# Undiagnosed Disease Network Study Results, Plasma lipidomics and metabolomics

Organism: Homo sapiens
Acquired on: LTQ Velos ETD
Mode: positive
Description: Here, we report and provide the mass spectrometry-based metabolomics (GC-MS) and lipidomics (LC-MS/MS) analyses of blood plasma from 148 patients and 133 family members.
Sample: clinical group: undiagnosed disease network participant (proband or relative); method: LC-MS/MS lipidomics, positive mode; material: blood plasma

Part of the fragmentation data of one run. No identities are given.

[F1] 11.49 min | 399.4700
m/z & Rel. Int. \\
199.079 & 13.2 \\
299.154 & 100.0 \\
311.198 & 5.1 \\
353.340 & 3.3 \\
358.437 & 12.0 \\
381.251 & 11.5 \\

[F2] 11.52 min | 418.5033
m/z & Rel. Int. \\
99.126 & 6.1 \\
157.147 & 7.7 \\
307.288 & 5.9 \\
341.218 & 7.7 \\
357.382 & 6.8 \\
359.441 & 94.3 \\
360.170 & 6.9 \\
361.013 & 10.2 \\
374.251 & 5.6 \\
375.207 & 7.9 \\
376.434 & 64.3 \\
383.354 & 20.0 \\
400.462 & 36.8 \\
401.232 & 100.0 \\

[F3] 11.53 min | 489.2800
m/z & Rel. Int. \\
283.193 & 7.6 \\
317.195 & 29.0 \\
335.238 & 7.6 \\
359.262 & 12.6 \\
377.157 & 39.5 \\
401.272 & 17.6 \\
415.329 & 8.9 \\
429.238 & 15.1 \\
431.330 & 14.6 \\
445.284 & 12.4 \\
453.456 & 11.9 \\
471.455 & 100.0 \\
472.326 & 26.7 \\
480.952 & 22.1 \\

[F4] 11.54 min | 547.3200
m/z & Rel. Int. \\
267.124 & 5.2 \\
295.218 & 8.0 \\
417.264 & 19.4 \\
447.398 & 5.1 \\
459.257 & 11.8 \\
485.583 & 7.6 \\
487.215 & 25.0 \\
489.360 & 14.7 \\
503.470 & 11.6 \\
511.463 & 11.6 \\
512.327 & 6.8 \\
528.442 & 31.4 \\
529.404 & 100.0 \\
530.385 & 31.1 \\

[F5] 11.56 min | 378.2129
m/z & Rel. Int. \\
99.095 & 39.6 \\
101.098 & 18.4 \\
113.090 & 36.8 \\
115.052 & 41.3 \\
123.129 & 13.6 \\
141.122 & 14.3 \\
157.079 & 41.0 \\
159.064 & 14.3 \\
248.157 & 37.0 \\
318.295 & 11.0 \\
320.274 & 11.6 \\
332.322 & 11.5 \\
360.199 & 100.0 \\
361.255 & 72.4 \\

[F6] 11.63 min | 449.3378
m/z & Rel. Int. \\
279.242 & 3.1 \\
319.198 & 4.1 \\
335.240 & 4.5 \\
361.420 & 4.6 \\
375.356 & 3.6 \\
387.322 & 4.3 \\
389.238 & 11.8 \\
391.361 & 4.5 \\
403.449 & 5.0 \\
413.427 & 5.8 \\
414.247 & 3.0 \\
431.317 & 52.8 \\
432.294 & 14.6 \\
449.342 & 100.0 \\

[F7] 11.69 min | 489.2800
m/z & Rel. Int. \\
109.102 & 5.9 \\
123.041 & 6.7 \\
123.080 & 5.2 \\
133.086 & 9.5 \\
179.107 & 5.2 \\
204.981 & 28.4 \\
222.992 & 21.6 \\
265.002 & 10.1 \\
317.106 & 100.0 \\
335.117 & 97.7 \\
353.128 & 5.2 \\
377.132 & 5.8 \\
400.985 & 11.6 \\
471.420 & 11.1 \\

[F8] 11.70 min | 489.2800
m/z & Rel. Int. \\
317.070 & 41.0 \\
335.037 & 11.5 \\
359.173 & 9.4 \\
377.131 & 68.2 \\
401.036 & 30.3 \\
429.208 & 23.7 \\
431.287 & 11.9 \\
443.382 & 8.3 \\
445.233 & 7.9 \\
453.271 & 13.2 \\
470.522 & 7.5 \\
471.378 & 100.0 \\
472.280 & 36.4 \\
480.821 & 42.0 \\

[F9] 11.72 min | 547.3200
m/z & Rel. Int. \\
267.195 & 4.5 \\
417.314 & 15.5 \\
431.277 & 4.4 \\
435.027 & 4.4 \\
459.350 & 10.1 \\
471.307 & 4.5 \\
487.282 & 21.9 \\
489.306 & 12.0 \\
503.400 & 7.5 \\
511.481 & 8.5 \\
512.394 & 8.6 \\
528.510 & 20.6 \\
529.477 & 100.0 \\
530.386 & 27.3 \\

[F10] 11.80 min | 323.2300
m/z & Rel. Int. \\
209.079 & 1.3 \\
263.126 & 1.7 \\
305.173 & 0.9 \\
323.226 & 100.0 \\

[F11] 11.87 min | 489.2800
m/z & Rel. Int. \\
317.226 & 27.1 \\
359.238 & 9.1 \\
377.158 & 39.8 \\
401.269 & 21.8 \\
415.325 & 8.8 \\
429.292 & 15.0 \\
431.327 & 12.2 \\
445.375 & 10.8 \\
453.416 & 9.8 \\
454.311 & 8.8 \\
470.521 & 12.8 \\
471.392 & 100.0 \\
472.245 & 40.0 \\
480.960 & 36.9 \\

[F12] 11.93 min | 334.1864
m/z & Rel. Int. \\
97.097 & 26.2 \\
99.135 & 20.9 \\
101.060 & 32.5 \\
113.034 & 20.0 \\
115.127 & 20.4 \\
149.183 & 13.7 \\
157.140 & 17.9 \\
166.994 & 14.7 \\
169.068 & 18.8 \\
171.170 & 39.1 \\
215.157 & 15.0 \\
274.290 & 15.2 \\
316.219 & 56.8 \\
317.223 & 100.0 \\
